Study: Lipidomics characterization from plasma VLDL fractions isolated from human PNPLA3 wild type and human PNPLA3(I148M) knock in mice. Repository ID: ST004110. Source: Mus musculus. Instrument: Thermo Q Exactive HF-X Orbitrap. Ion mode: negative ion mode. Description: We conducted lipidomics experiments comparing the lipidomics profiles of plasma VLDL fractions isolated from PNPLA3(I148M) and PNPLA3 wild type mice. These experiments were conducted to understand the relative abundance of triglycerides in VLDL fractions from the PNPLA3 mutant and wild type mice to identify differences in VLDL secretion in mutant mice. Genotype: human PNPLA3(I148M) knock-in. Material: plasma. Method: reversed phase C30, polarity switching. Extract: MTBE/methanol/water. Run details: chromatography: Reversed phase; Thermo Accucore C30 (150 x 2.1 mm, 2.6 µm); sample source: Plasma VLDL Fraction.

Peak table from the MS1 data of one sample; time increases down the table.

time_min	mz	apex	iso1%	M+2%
2.95	248.940	1.8e5	-	-
2.95	426.887	9.1e4	-	-
2.95	312.921	5.8e4	-	-
2.96	339.200	1.8e5	-	-
2.96	226.801	6.5e4	-	-
2.96	214.879	5.8e4	-	-
2.99	304.915	6.6e4	-	-
2.99	590.898	5.3e4	-	-
3.04	481.924	7.1e4	-	-
3.05	359.903	6.9e4	-	-
3.05	346.997	5.4e4	-	-
3.05	204.957	5.3e4	-	-
3.07	640.810	5.9e4	-	-
3.07	242.177	5.8e4	-	-
3.08	248.950	1.8e5	-	-
3.10	230.956	1.0e5	-	-
3.10	235.933	5.3e4	-	-
3.13	249.006	2.0e5	-	-
3.13	222.898	1.0e5	-	-
3.13	586.838	5.3e4	-	-
3.13	326.904	5.3e4	-	-
3.14	303.914	5.8e4	-	-
3.16	227.028	6.3e4	-	-
3.16	642.808	5.3e4	-	-
3.17	248.830	6.9e4	-	-
3.17	394.891	5.6e4	-	-
3.19	540.331	1.2e5	-	-
3.25	248.945	1.8e5	-	-
3.25	348.858	8.0e4	-	-
3.25	540.924	5.2e4	-	-
3.25	235.933	5.0e4	-	-
3.26	224.985	6.6e4	-	-
3.26	272.051	6.2e4	-	-
3.27	316.096	5.2e4	-	-
3.29	602.854	7.0e4	-	-
3.29	249.963	6.3e4	-	-
3.30	219.098	5.4e4	-	-
3.32	561.879	6.3e4	-	-
3.32	634.881	5.6e4	-	-
3.33	641.379	9.8e4	-	-
3.33	358.888	5.5e4	-	-
3.35	247.795	6.9e4	-	-
3.35	284.943	6.3e4	-	-
3.36	249.002	1.9e5	-	-
3.36	513.369	1.5e5	-	-
3.36	248.730	1.1e5	-	-
3.36	227.907	8.9e4	-	-
3.36	249.214	7.5e4	-	-
3.36	371.119	7.5e4	-	-
3.36	356.888	6.5e4	-	-
3.38	229.008	6.5e4	-	-
3.38	616.870	6.0e4	-	-
3.39	357.091	6.0e4	-	-
3.39	272.899	5.6e4	-	-
3.41	480.961	5.6e4	-	-
3.41	571.894	5.5e4	-	-
3.41	590.898	5.4e4	-	-
3.41	584.841	5.0e4	-	-
3.42	392.820	1.1e5	-	-
3.42	554.939	5.3e4	-	-
3.44	424.889	1.9e5	-	-
3.44	460.892	5.4e4	-	-
3.45	249.006	2.2e5	-	-
3.45	248.945	2.0e5	-	-
3.45	390.822	8.3e4	-	-
3.45	249.964	6.0e4	-	-
3.47	212.979	7.2e4	-	-
3.47	346.997	5.4e4	-	-
3.47	438.808	5.2e4	-	-
3.51	484.333	1.3e5	-	-
3.51	658.820	5.8e4	-	-
3.53	586.838	7.1e4	-	-
3.53	245.989	5.7e4	-	-
3.53	357.091	5.1e4	-	-
3.56	243.060	5.1e4	-	-
3.57	236.930	1.4e5	-	-
3.57	207.837	1.1e5	-	-
3.57	348.859	1.0e5	-	-
3.57	224.984	9.6e4	-	-
3.57	209.927	9.4e4	-	-
3.57	728.437	8.1e4	-	-
3.57	237.931	6.8e4	-	-
3.57	540.924	6.3e4	-	-
3.57	362.876	5.5e4	-	-
3.59	249.964	6.2e4	-	-
3.60	638.813	6.0e4	-	-
3.60	588.836	5.5e4	-	-
3.60	494.853	5.3e4	-	-
3.62	548.949	5.3e4	-	-
3.63	490.859	5.5e4	-	-
3.66	248.941	2.0e5	-	-
3.71	244.055	6.0e4	-	-
3.72	245.989	5.0e4	-	-
3.75	249.219	5.7e4	-	-
3.77	369.879	2.1e5	-	-
3.77	250.981	8.9e4	-	-
3.78	235.919	6.2e4	-	-
3.78	438.808	5.2e4	-	-
3.80	285.909	7.0e4	-	-
3.80	253.145	5.9e4	-	-
